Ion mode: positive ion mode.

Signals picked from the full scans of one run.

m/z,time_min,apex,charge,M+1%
142.969,18.81,1.2e1,-,-
179.079,18.81,5.1e0,-,-
156.978,18.82,1.2e1,-,-
125.975,18.84,2.3e1,-,-
381.857,18.84,9.1e0,-,-
138.975,18.86,1.0e1,-,-
178.995,18.86,1.0e1,-,-
135.949,18.87,1.3e1,-,-
472.760,18.89,8.1e0,-,-
146.968,18.91,8.1e0,-,-
195.929,18.93,1.8e1,-,-
223.078,18.94,1.4e1,-,-
437.783,18.94,6.1e0,-,-
224.005,18.94,4.1e0,-,-
158.013,18.94,4.1e0,-,-
387.873,18.94,3.0e0,-,-
144.973,18.96,1.3e1,-,-
282.074,18.96,7.1e0,-,-
135.953,18.98,1.6e1,-,-
116.959,18.98,1.1e1,-,-
341.826,18.98,7.1e0,-,-
110.985,18.98,6.1e0,-,-
281.065,18.99,1.9e1,-,-
108.969,18.99,9.1e0,-,-
160.972,18.99,5.1e0,-,-
142.968,19.01,1.3e1,-,-
156.977,19.01,1.2e1,-,-
337.838,19.01,9.1e0,-,-
432.761,19.01,6.1e0,-,-
436.777,19.01,6.1e0,-,-
708.642,19.01,3.0e0,-,-
137.973,19.04,1.7e1,-,-
146.945,19.04,9.1e0,-,-
128.039,19.04,6.1e0,-,-
476.734,19.08,4.1e0,-,-
163.952,19.10,1.8e1,-,-
133.938,19.10,6.1e0,-,-
453.801,19.11,7.1e0,-,-
338.827,19.11,7.1e0,-,-
281.070,19.13,2.2e1,-,-
159.973,19.13,1.1e1,-,-
103.966,19.13,1.1e1,-,-
382.858,19.13,1.1e1,-,-
399.778,19.15,8.1e0,-,-
149.957,19.15,6.9e0,-,-
341.834,19.16,1.1e1,-,-
409.782,19.16,9.2e0,-,-
155.975,19.16,7.1e0,-,-
163.949,19.18,1.4e1,-,-
282.064,19.18,6.1e0,-,-
188.987,19.20,1.2e1,-,-
155.014,19.20,6.1e0,-,-
144.969,19.21,1.4e1,-,-
161.978,19.21,1.2e1,-,-
156.982,19.21,1.0e1,-,-
476.764,19.23,8.1e0,-,-
113.944,19.23,7.1e0,-,-
128.036,19.23,6.1e0,-,-
223.074,19.25,1.3e1,-,-
113.965,19.27,1.5e1,-,-
256.864,19.28,5.1e0,-,-
146.073,19.28,5.1e0,-,-
308.912,19.30,8.4e0,-,-
604.650,19.30,3.0e0,-,-
105.968,19.32,6.1e0,-,-
299.088,19.32,4.7e0,-,-
298.107,19.37,1.0e1,-,-
100.983,19.40,5.1e0,-,-
